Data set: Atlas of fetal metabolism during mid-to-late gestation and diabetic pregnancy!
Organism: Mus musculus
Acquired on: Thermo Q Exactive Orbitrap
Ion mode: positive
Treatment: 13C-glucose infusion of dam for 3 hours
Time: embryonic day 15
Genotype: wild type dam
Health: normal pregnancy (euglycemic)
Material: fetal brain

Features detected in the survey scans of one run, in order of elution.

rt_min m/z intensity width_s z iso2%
10.76 175.0232 1.2e4 13 - -
10.76 238.0911 1.1e4 20 - -
10.76 528.9223 1.1e4 17 - -
10.76 266.0491 1.1e4 17 - -
10.76 363.1379 1.1e4 14 - -
10.76 612.1011 1.0e4 14 - -
10.76 243.0253 1.0e4 20 - -
10.76 313.0324 8.9e3 17 - -
10.76 177.0539 7.3e3 37 - -
10.76 160.1074 6.9e3 34 - -
10.81 212.0117 7.9e4 57 - -
10.81 236.9972 3.6e4 37 - -
10.81 286.0520 3.1e4 17 - -
10.81 385.0659 1.8e4 20 - -
10.81 238.0005 1.4e4 37 - -
10.81 390.0210 1.1e4 17 - -
10.81 146.1170 7.0e3 100 - -
10.81 118.0506 6.6e3 103 - -
10.81 300.2001 6.5e3 44 - -
10.87 406.1436 6.2e4 17 - -
10.87 243.1364 2.0e4 130 - -
10.87 239.0036 1.5e4 37 - -
10.87 104.0822 1.0e4 279 - -
10.87 338.3400 6.3e3 38 - -
10.93 341.0016 1.0e5 27 1 18
10.93 344.0117 1.8e4 34 - -
10.93 270.1799 1.1e4 117 - -
10.93 365.9931 8.4e3 14 - -
10.98 362.9833 3.3e4 58 1 27
10.98 546.9843 3.1e4 24 - -
10.98 505.9722 3.0e4 27 - -
10.98 212.1167 2.7e4 30 - -
10.98 522.9854 2.5e4 24 - -
10.98 347.0216 2.3e4 30 - -
10.98 189.1679 2.0e4 20 - -
10.98 212.1377 1.8e4 44 - -
10.98 527.0315 1.6e4 17 - -
10.98 189.0908 1.4e4 17 - -
10.98 189.1662 1.2e4 17 - -
10.98 189.1477 1.0e4 106 - -
10.98 260.0094 8.2e3 76 - -
10.98 144.1378 8.0e3 83 - -
10.98 168.0648 6.3e3 41 - -
10.98 188.9570 5.6e3 45 - -
11.04 328.0734 1.1e5 17 - -
11.04 298.1858 5.9e4 31 1 -
11.04 505.9565 5.6e4 27 - -
11.04 212.0146 4.5e4 30 - -
11.04 322.9910 2.4e4 27 - -
11.04 344.0474 2.3e4 13 - -
11.04 103.0867 2.2e4 30 - -
11.04 257.1516 2.1e4 62 - -
11.04 539.1604 2.0e4 14 - -
11.04 190.1562 2.0e4 20 - -
11.04 213.1203 1.6e4 34 - -
11.04 603.9342 1.1e4 20 - -
11.04 332.0520 1.0e4 110 - -
11.04 372.0335 1.0e4 24 - -
11.04 173.1279 8.7e3 113 - -
11.04 195.0644 8.6e3 127 - -
11.04 415.2092 8.2e3 79 - -
11.04 167.1060 7.4e3 93 - -
11.04 245.1485 5.8e3 76 - -
11.10 306.0739 1.6e5 17 1 -
11.10 175.1434 5.2e4 24 - -
11.10 402.2248 1.9e4 20 - -
11.10 527.9379 1.8e4 31 - -
11.10 263.0859 1.7e4 17 - -
11.10 328.0567 1.6e4 17 - -
11.10 134.1171 7.9e3 21 - -
11.15 464.0792 6.5e4 17 - -
11.15 465.0826 3.5e4 17 - -
11.15 466.0858 2.4e4 17 - -
11.15 486.0606 1.1e4 14 - -
11.15 193.0011 7.0e3 83 - -
11.21 424.1000 7.3e4 18 1 12
11.21 344.1832 4.8e4 21 1 -
11.21 155.0784 4.0e4 24 - -
11.21 136.1067 4.0e4 28 - -
11.21 163.1071 2.4e4 28 - -
11.21 399.1426 2.3e4 119 - -
11.21 177.0604 1.6e4 21 - -
11.21 446.0821 1.6e4 18 - -
11.21 387.1379 1.2e4 28 - -
11.21 70.0656 1.1e4 21 - -
11.21 157.0853 7.9e3 86 - -
11.21 177.0859 6.6e3 25 - -
11.27 112.0868 6.2e4 317 - -
11.27 134.0939 2.4e4 28 - -
11.27 133.0914 1.7e4 21 - -
11.27 137.1100 1.5e4 21 - -
11.27 267.0033 1.2e4 14 - -
11.27 205.1539 9.8e3 14 - -
11.27 116.0839 8.5e3 21 - -
11.27 119.0805 7.9e3 21 - -
11.33 133.0793 3.6e4 14 - -
11.33 133.1129 2.5e4 28 - -
11.33 133.1378 1.6e4 28 - -
11.33 158.9214 1.2e4 79 - -
11.33 198.9425 9.8e3 76 - -
11.33 410.0290 5.3e3 21 - -
11.39 142.9476 8.3e4 87 - -
11.39 235.1635 1.9e4 24 - -
11.39 240.9240 9.6e3 73 - -
11.39 262.9057 8.9e3 73 - -
11.39 185.9897 7.3e3 66 - -
11.39 311.1981 7.3e3 28 - -
11.45 185.1278 4.6e4 28 2 -
11.45 212.1739 4.0e4 14 - -
11.45 118.0522 6.9e3 24 - -
11.51 100.1122 2.0e5 42 1 -
11.51 369.2477 1.7e5 28 1 -
11.51 358.0280 5.5e4 21 - -
11.51 218.9832 1.8e4 100 - -
11.51 384.9653 1.1e4 52 - -
11.51 202.6464 7.4e3 14 - -
11.51 330.0714 6.7e3 63 - -
11.51 232.1644 6.6e3 14 - -
11.51 244.0323 5.7e3 56 - -
11.51 104.0741 5.6e3 24 - -
11.56 357.2478 1.8e5 28 1 -
11.56 598.0652 1.4e5 17 1 17
11.56 603.0210 4.3e4 17 1 -
11.56 405.0075 2.7e4 17 - -
11.56 601.0753 2.4e4 17 - -
11.56 604.0851 2.4e4 17 - -
11.56 625.0032 1.4e4 17 - -
11.56 422.0337 1.2e4 21 - -
11.56 152.0700 6.1e3 49 - -
11.56 226.1790 5.8e3 42 - -
11.56 218.1013 5.2e3 32 - -
11.56 156.1378 5.2e3 38 - -
11.62 179.1278 5.4e4 21 2 -
11.62 161.0725 2.7e4 24 - -
11.62 499.0775 1.4e4 14 - -
11.62 116.1068 1.3e4 59 - -
11.62 161.1336 1.3e4 31 - -
11.62 157.0278 1.1e4 113 - -
11.62 201.1588 7.1e3 76 - -
11.62 388.1944 5.4e3 56 - -
11.62 253.1463 5.4e3 49 - -
11.68 372.2144 1.9e5 21 1 -
11.68 523.9956 1.6e5 28 1 7
11.68 161.1495 5.3e4 24 - -
11.68 563.9748 3.7e4 28 1 -
11.68 144.1013 3.6e4 35 - -
11.68 161.1348 3.1e4 25 - -
11.68 164.1274 2.7e4 28 - -
11.68 562.9911 2.4e4 28 - -
11.68 586.9912 2.4e4 21 1 -
11.68 581.0017 1.6e4 28 - -
11.68 218.1491 1.4e4 28 - -
11.68 291.0672 1.2e4 76 - -
11.68 223.0894 1.2e4 21 - -
11.68 161.1368 1.1e4 25 - -
11.68 303.0678 1.1e4 14 - -
11.68 545.9612 9.5e3 17 - -
11.68 174.1594 9.5e3 31 - -
11.68 643.9411 8.5e3 18 - -
11.68 171.1198 5.3e3 42 - -
11.73 183.1097 8.2e4 25 - -
11.73 205.0917 3.5e4 25 - -
11.73 162.1249 3.4e4 25 - -
11.73 243.1567 2.6e4 28 - -
11.73 585.9573 1.4e4 25 - -
11.73 281.0859 1.3e4 25 - -
11.73 205.1176 1.1e4 35 - -
11.73 567.9604 7.8e3 21 - -
11.73 432.8843 6.2e3 53 - -
11.73 200.2002 5.3e3 31 - -
11.80 161.1222 3.1e4 21 - -
11.80 545.9782 2.3e4 31 - -
11.80 254.1600 1.3e4 42 - -
11.80 354.0341 1.1e4 80 - -
11.80 188.1385 1.0e4 24 - -
11.80 279.1002 8.2e3 80 - -
11.80 561.9423 7.3e3 21 - -
11.80 253.1788 6.2e3 56 - -
11.80 331.0006 6.1e3 28 - -
11.80 529.9826 5.7e3 28 - -
11.80 284.2935 5.4e3 21 - -
11.85 161.1045 3.9e4 25 - -
11.85 163.0321 1.5e4 63 - -
11.85 273.9587 9.2e3 66 - -
11.85 196.1171 7.3e3 66 - -
11.91 128.9532 5.2e4 80 - -
11.91 207.1332 3.2e4 31 - -
11.91 137.9833 3.1e4 83 - -
11.91 122.0060 2.8e4 80 - -
11.91 256.0578 2.0e4 76 - -
11.91 487.2108 8.7e3 17 - -
11.91 219.9822 8.4e3 70 - -
11.91 226.9354 6.7e3 49 - -
11.91 165.0699 6.6e3 59 - -
11.91 215.0755 5.2e3 42 - -
11.91 153.0904 4.7e3 28 - -
11.97 325.1588 8.5e4 28 1 -
11.97 203.0058 2.9e4 90 - -
11.97 347.1405 2.2e4 24 - -
11.97 203.9550 1.7e4 76 - -
11.97 162.9284 1.6e4 76 - -
11.97 242.9982 1.5e4 70 - -
11.97 223.9534 1.5e4 73 - -
11.97 198.0003 1.1e4 73 - -
11.97 239.9312 1.1e4 73 - -
11.97 222.9198 9.8e3 63 - -
11.97 290.0330 9.7e3 66 - -
11.97 212.0478 8.4e3 28 - -
11.97 96.9574 8.2e3 63 - -
11.97 319.1595 6.5e3 14 - -
11.97 183.9740 6.4e3 49 - -
11.97 346.9802 6.2e3 31 - -
11.97 186.9112 6.1e3 56 - -
11.97 375.9359 6.0e3 45 - -
12.02 164.9294 4.0e4 83 - -
12.02 261.1197 3.5e4 93 - -
12.02 217.9491 1.8e4 83 - -
12.02 201.9720 1.4e4 83 - -
12.02 274.0557 1.3e4 76 - -
12.02 197.0078 8.6e3 59 - -
12.02 180.9033 8.4e3 73 - -
12.02 184.8884 7.8e3 21 - -
12.02 280.9826 6.2e3 49 - -
12.02 400.8854 5.6e3 21 - -
12.08 144.9269 2.6e4 76 - -
12.08 120.9720 2.4e4 66 - -
12.08 220.9241 2.3e4 80 - -
12.08 186.9434 2.3e4 59 - -
12.08 168.9453 2.0e4 66 - -
12.08 203.1496 1.9e4 31 - -
12.08 202.9208 1.6e4 66 - -
12.08 275.0896 1.5e4 73 - -
12.08 162.9063 1.1e4 31 - -
12.08 405.1976 1.1e4 83 - -
12.08 277.0935 1.0e4 83 - -
12.08 202.0677 9.8e3 21 - -
12.08 212.0326 8.1e3 73 - -
12.08 221.0162 7.1e3 63 - -
12.08 143.0480 6.2e3 21 - -
12.08 396.9140 6.2e3 28 - -
12.08 128.0815 5.3e3 21 - -
12.08 104.0670 4.6e3 17 - -
12.14 193.0941 6.0e4 35 - -
12.14 209.0681 3.5e4 31 - -
12.14 203.0519 1.0e4 76 - -
12.14 297.9591 9.7e3 73 - -
12.14 351.9356 7.5e3 35 - -
12.14 136.9493 6.9e3 56 - -
12.20 169.0827 1.5e4 37 - -
12.20 216.0655 9.8e3 93 - -
12.20 158.0959 7.4e3 111 - -
12.26 250.0497 1.1e5 130 - -
12.26 209.0740 4.6e4 17 - -
12.26 185.0679 3.8e4 10 - -
12.26 231.0682 3.4e4 14 - -
12.26 267.0701 2.5e4 17 - -
12.26 289.0519 2.5e4 14 - -
12.26 266.0774 2.3e4 14 - -
12.26 249.0662 1.9e4 14 - -
12.26 445.1626 8.2e3 28 - -
12.26 187.1070 7.6e3 117 - -
12.31 191.0759 1.8e5 17 - -
12.31 147.0640 1.3e5 13 1 -
12.31 84.0808 6.5e4 20 - -
12.31 315.1987 4.9e4 10 - -
12.31 251.1338 4.1e4 20 - -
12.31 267.1115 3.7e4 17 - -
12.31 315.1862 3.0e4 13 - -
12.31 317.2169 3.0e4 27 - -
12.31 226.0851 2.9e4 20 - -
12.31 210.1077 2.7e4 17 - -
12.31 423.1807 2.0e4 40 - -
12.31 225.0891 1.3e4 37 - -
12.31 153.1268 7.9e3 114 - -
12.37 293.2168 2.1e5 17 - -
12.37 147.1021 6.2e4 23 - -
12.37 512.1449 4.9e4 13 - -
12.37 147.0865 4.6e4 27 - -
12.37 147.1247 4.5e4 30 - -
12.37 147.1218 3.3e4 27 - -
12.37 147.1268 2.9e4 16 - -
12.37 340.1880 2.6e4 20 - -
12.37 212.1210 1.9e4 44 - -
12.37 207.0911 1.5e4 40 - -
12.37 330.2008 1.1e4 43 - -
12.37 260.1705 1.0e4 23 - -
12.37 180.1011 9.9e3 113 - -
12.42 490.1631 1.5e5 30 1 -
12.42 212.0595 1.4e5 27 1 -
12.42 129.1018 6.3e4 27 - -
12.42 322.1335 4.7e4 23 - -
12.42 204.1336 4.5e4 20 - -
12.42 212.0739 4.1e4 36 - -
12.42 73.9020 3.7e4 10 - -
12.42 506.1269 3.3e4 30 - -
12.42 385.2426 2.6e4 30 - -
12.42 112.0755 1.9e4 30 - -
12.42 262.0494 1.9e4 30 - -
12.48 147.1059 1.7e5 27 - -
12.48 276.0700 1.7e5 20 1 -
12.48 191.1018 1.5e5 27 1 -
12.48 194.0440 1.3e5 20 1 -
12.48 212.0858 1.3e5 43 - -
12.48 322.0109 9.6e4 26 - -
12.48 212.0546 9.3e4 20 - -
12.48 258.0596 8.7e4 20 - -
12.48 213.0934 8.7e4 53 - -
12.48 533.1620 7.1e4 20 1 -
12.48 147.1042 6.5e4 27 - -
12.48 679.2675 5.9e4 20 - -
12.48 147.1003 4.6e4 23 - -
12.48 811.2236 4.4e4 20 1 -
12.48 212.1351 3.8e4 34 - -
12.48 322.0380 2.9e4 20 - -
12.48 240.0490 2.9e4 20 - -
12.48 546.1568 2.6e4 20 - -
12.48 129.0168 2.5e4 13 - -
12.48 322.1521 2.5e4 17 - -
12.48 321.9938 2.5e4 20 - -
12.48 621.4414 2.4e4 20 - -
12.48 401.2456 2.3e4 87 - -
12.48 186.1230 2.2e4 57 - -
12.48 935.3518 1.7e4 13 - -
12.48 176.0333 1.7e4 13 - -
12.48 262.1424 1.4e4 64 - -
12.48 743.1024 1.3e4 17 - -
12.48 164.0911 1.2e4 479 - -
12.48 114.0548 1.2e4 352 - -
12.48 84.0431 1.2e4 20 - -
12.48 370.2317 1.2e4 132 - -
12.48 154.0857 1.2e4 37 - -
12.48 202.1432 1.1e4 126 - -
12.48 183.1010 1.1e4 455 - -
12.53 492.1803 2.2e5 20 1 -
12.53 147.0935 1.7e5 20 1 -
12.53 147.1585 1.4e5 20 - -
12.53 353.1174 1.2e5 20 1 -
12.53 986.1929 1.2e5 14 1 14
12.53 286.0544 1.2e5 20 1 -
12.53 147.1333 1.1e5 33 1 -
12.53 681.0984 1.1e5 20 1 13
12.53 367.1330 8.6e4 20 - -
12.53 212.1306 8.2e4 30 - -
12.53 212.1748 7.8e4 23 - -
12.53 326.0884 7.5e4 20 - -
12.53 212.0097 5.9e4 33 - -
12.53 981.2377 5.1e4 14 - -
12.53 643.1433 4.5e4 17 - -
12.53 130.0493 4.2e4 20 - -
12.53 401.0481 4.1e4 33 - -
12.53 212.1166 3.7e4 40 - -
12.53 80.5181 3.5e4 20 - -
12.53 876.2110 3.5e4 20 1 -
12.53 216.6308 3.5e4 14 - -
12.53 212.0776 3.1e4 43 - -
12.53 327.0920 2.8e4 20 - -
12.53 621.3159 2.3e4 20 - -
12.53 348.0706 2.0e4 27 - -
12.53 827.1953 1.7e4 17 - -
12.53 400.0519 1.7e4 17 - -
12.53 439.2086 1.6e4 23 - -
12.53 166.0490 1.6e4 40 - -
12.53 111.0065 1.5e4 17 - -
12.53 224.1273 1.5e4 87 - -
12.53 229.1984 1.2e4 84 - -
12.53 463.0935 1.1e4 17 - -
12.53 198.1227 8.7e3 507 - -
12.53 513.1482 8.3e3 23 - -
12.59 212.1270 1.4e5 74 - -
12.59 251.1590 1.4e5 23 - -
12.59 212.0130 9.4e4 17 - -
12.59 687.1081 6.8e4 30 1 -
12.59 385.0709 6.3e4 33 1 -
12.59 257.1789 5.9e4 23 - -
12.59 321.9232 5.6e4 20 - -
12.59 322.0177 5.2e4 23 - -
12.59 571.1180 5.1e4 23 - -
12.59 252.1624 4.8e4 23 - -
12.59 212.1107 2.4e4 40 - -
12.59 567.2481 2.3e4 17 - -
12.59 365.2051 1.9e4 321 - -
12.59 254.1688 1.9e4 23 - -
12.59 246.1397 1.7e4 17 - -
12.59 290.2674 1.6e4 420 - -
12.59 344.1291 1.5e4 20 - -
12.59 703.0773 1.5e4 23 - -
12.59 468.2414 1.5e4 77 - -
12.59 201.1115 1.4e4 71 - -
12.59 147.0798 1.3e4 30 - -
12.59 394.1877 1.3e4 33 - -
12.59 188.0912 1.3e4 91 - -
12.59 300.2004 1.1e4 122 - -
12.59 621.6922 1.1e4 108 - -
12.59 117.1020 9.8e3 37 - -
12.65 212.1784 6.9e4 37 - -
12.65 174.1231 6.3e4 23 - -
12.65 276.1944 4.9e4 564 - -
12.65 229.1535 3.8e4 30 - -
12.65 492.1379 3.6e4 27 - -
12.65 212.0500 3.5e4 27 - -
